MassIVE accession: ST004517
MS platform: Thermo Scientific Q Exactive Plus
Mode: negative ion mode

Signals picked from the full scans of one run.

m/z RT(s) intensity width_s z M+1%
651.1168 803 1.1e5 4 - -
853.2324 803 9.0e4 3 1 28
588.1301 803 8.6e4 3 - -
298.0059 803 8.4e4 23 - -
581.0140 804 1.3e5 2 - -
583.0111 804 9.3e4 2 - -
221.1549 804 3.4e5 2 - -
411.3595 804 1.8e5 2 1 27
429.2973 804 1.5e5 3 1 24
873.2562 804 1.2e5 6 1 37
508.3563 805 2.5e5 37 1 34
173.9785 805 1.1e5 23 - -
285.2073 805 1.0e5 3 - -
507.2342 805 8.8e4 5 1 27
355.9587 805 8.3e4 12 - -
84.9907 806 5.4e5 25 - -
725.3964 806 4.9e5 3 1 37
341.2698 806 2.3e5 3 - -
248.9607 806 2.1e5 22 - -
152.9782 806 1.6e5 24 - -
287.9716 806 1.5e5 22 - -
219.9841 806 1.2e5 24 - -
124.0016 807 9.0e5 13 - -
635.1518 807 7.3e5 3 - -
674.1626 807 3.8e5 3 1 22
561.3278 807 3.1e5 3 - -
485.1157 807 1.8e5 4 1 30
373.0452 807 1.7e5 3 - -
80.0118 807 1.0e5 29 - -
764.1906 807 9.2e5 5 1 32
793.1679 807 8.7e4 5 1 35
112.9878 807 7.6e4 6 - -
1159.7072 808 9.6e5 2 1 62
742.1479 808 6.0e5 5 1 23
615.3153 808 5.4e5 5 1 28
84.0078 808 5.3e5 5 1 2
732.3422 808 4.7e5 5 1 39
343.2854 808 3.0e5 5 1 22
761.3408 808 2.8e5 5 1 33
745.1800 808 2.5e5 5 1 24
679.2631 808 2.4e5 5 1 32
80.5754 808 9.1e4 4 - -
784.2142 808 8.7e4 5 1 41
156.3376 808 8.2e4 3 - -
137.9178 808 8.1e4 59 - -
144.9235 809 4.6e5 21 - -
716.1544 809 3.7e5 2 - -
697.2742 809 2.4e5 5 1 41
303.2178 809 1.5e5 4 - -
478.2941 809 8.6e4 6 1 39
97.4399 809 8.3e4 3 - -
638.3214 809 8.3e4 3 - -
699.1640 809 7.4e5 3 - -
247.1704 809 7.3e5 3 1 13
828.2050 809 5.7e5 4 1 30
243.1966 809 4.8e5 3 - -
738.1751 809 4.3e5 3 1 35
806.1838 809 3.4e5 4 1 30
173.9263 809 1.6e5 39 - -
809.2162 809 1.6e5 6 - -
481.3536 810 7.6e5 4 1 32
347.2441 810 4.0e5 2 1 21
391.2704 810 3.0e5 5 - -
435.2966 810 2.2e5 3 - -
321.2436 810 1.9e5 3 - -
479.3219 810 1.8e5 3 1 31
462.1810 810 1.1e5 3 1 28
763.1993 811 4.7e5 5 - -
802.2112 811 4.1e5 2 1 30
780.1904 811 2.2e5 3 1 28
566.3465 811 1.8e5 3 1 31
520.3646 811 7.8e4 4 1 25
853.2322 812 5.1e5 4 1 31
892.2456 812 2.4e5 4 1 31
870.2233 812 1.7e5 4 1 27
373.0453 813 6.0e5 3 1 26
597.1330 813 4.5e5 4 1 19
600.3391 813 2.2e5 3 1 29
537.3282 813 2.2e5 3 1 30
636.1438 813 1.2e5 3 1 26
313.2386 813 8.4e4 4 - -
917.2484 813 3.5e5 3 1 31
827.2137 813 3.2e5 3 - -
866.2505 813 2.7e5 3 1 29
307.1225 813 2.6e5 3 1 13
276.1970 813 1.9e5 3 - -
844.2284 813 1.7e5 3 - -
956.2433 813 1.6e5 3 1 37
934.2398 813 1.1e5 3 1 36
642.3343 814 4.9e5 3 1 32
579.3379 814 4.7e5 3 1 32
761.3411 814 1.9e5 4 - -
1159.7077 814 1.6e5 3 - -
771.3760 814 1.5e5 4 1 36
697.2746 814 1.3e5 3 1 46
679.2634 814 1.1e5 3 - -
800.3535 814 9.9e4 4 - -
877.6409 814 9.5e4 3 - -
419.0508 814 9.2e4 3 - -
365.2311 815 5.0e5 3 1 21
700.1563 815 4.4e5 3 1 26
981.2464 815 2.0e5 3 1 32
930.2672 815 1.9e5 3 1 30
891.2542 815 1.7e5 3 - -
541.3207 815 1.4e5 5 1 31
908.2456 815 1.4e5 3 - -
433.2187 815 1.2e5 3 - -
1020.2586 815 7.4e4 3 1 40
481.2995 816 4.7e5 7 1 31
645.0264 816 1.9e5 2 1 17
538.1789 816 4.9e5 3 1 37
277.1447 816 1.7e5 3 - -
293.2125 816 1.2e5 5 - -
817.5770 816 1.0e5 7 1 52
253.9372 816 7.4e4 19 - -
764.1909 817 4.8e5 2 1 29
742.1481 817 2.4e5 2 1 23
371.0661 817 1.8e5 2 1 33
523.3643 817 1.7e5 6 1 32
435.1516 817 1.5e5 3 1 30
994.2644 817 9.5e4 2 1 33
955.2522 817 8.9e4 2 - -
1045.2611 817 8.6e4 3 1 32
284.2233 817 4.2e5 2 1 17
298.2025 817 7.7e4 2 - -
285.2436 818 7.0e5 3 1 17
234.1501 818 2.3e5 2 - -
806.1839 818 1.8e5 4 1 29
709.0388 818 1.3e5 4 1 22
168.9868 818 1.2e5 41 - -
507.3153 818 1.1e5 9 1 34
789.1933 819 6.1e5 4 1 29
828.2054 819 3.2e5 4 1 31
505.3020 819 8.2e4 3 - -
499.3102 820 2.0e5 6 - -
853.2324 820 4.5e5 3 1 30
892.2457 820 2.5e5 4 1 32
870.2235 820 1.6e5 3 1 27
462.2992 820 1.2e5 4 1 24
129.9758 820 1.2e5 27 - -
219.9841 821 1.6e5 21 - -
326.9034 821 9.5e4 19 - -
113.9889 821 8.0e4 150 - -
248.9607 821 2.3e5 21 - -
271.2281 821 1.5e5 3 1 15
269.2125 821 1.0e5 3 - -
917.2486 822 2.8e5 4 1 29
956.2435 822 1.6e5 4 1 30
326.9825 822 1.3e5 21 - -
934.2397 822 1.2e5 3 1 27
495.3096 822 8.5e4 29 - -
180.9734 822 2.3e5 26 - -
981.2462 823 1.8e5 5 1 31
1020.2588 823 1.0e5 4 1 38
998.2370 823 8.0e4 3 1 37
475.3278 823 7.9e4 3 1 28
645.3259 824 1.9e5 6 1 31
347.2594 824 9.5e4 5 1 27
625.3443 824 5.9e5 3 1 33
664.3555 824 1.3e5 3 1 43
165.0410 825 3.2e5 2 - -
305.1762 825 8.5e4 2 - -
269.2126 825 7.6e4 3 1 20
152.9782 826 2.0e5 22 - -
287.9716 826 2.0e5 21 - -
212.9373 826 1.9e5 39 - -
1045.2615 826 1.3e5 4 1 37
316.9478 826 1.2e5 21 - -
891.2542 826 9.5e4 2 - -
220.9658 826 7.9e4 21 - -
394.9698 826 7.5e4 21 - -
84.0091 826 5.9e5 8 - -
355.9588 826 1.2e5 21 - -
1109.2555 826 9.7e4 3 1 37
955.2526 827 7.8e4 2 - -
538.1792 827 7.7e4 3 1 40
191.0076 828 5.2e5 21 1 6
432.2791 828 2.1e5 3 1 24
367.1094 828 1.4e5 3 1 23
322.2026 828 8.9e4 6 1 21
328.0986 828 8.1e4 3 1 21
101.9809 828 4.5e5 22 - -
295.2281 828 2.1e5 7 1 23
747.5662 828 8.8e4 71 - -
505.3023 828 7.7e4 2 - -
311.2019 829 9.6e5 4 1 21
317.2335 829 2.1e5 3 - -
692.3865 830 4.2e5 3 1 36
361.2598 830 3.7e5 3 1 20
311.2594 830 1.7e5 3 - -
721.3630 830 9.7e4 3 - -
331.2315 830 8.3e4 4 - -
656.2511 831 5.8e5 2 1 51
537.3284 831 5.7e5 4 1 29
449.3123 831 2.4e5 4 1 26
576.3394 831 1.9e5 4 1 36
493.3382 831 1.8e5 3 1 34
537.3622 831 9.0e4 3 - -
301.1662 832 6.1e5 3 1 12
337.1431 832 3.2e5 3 - -
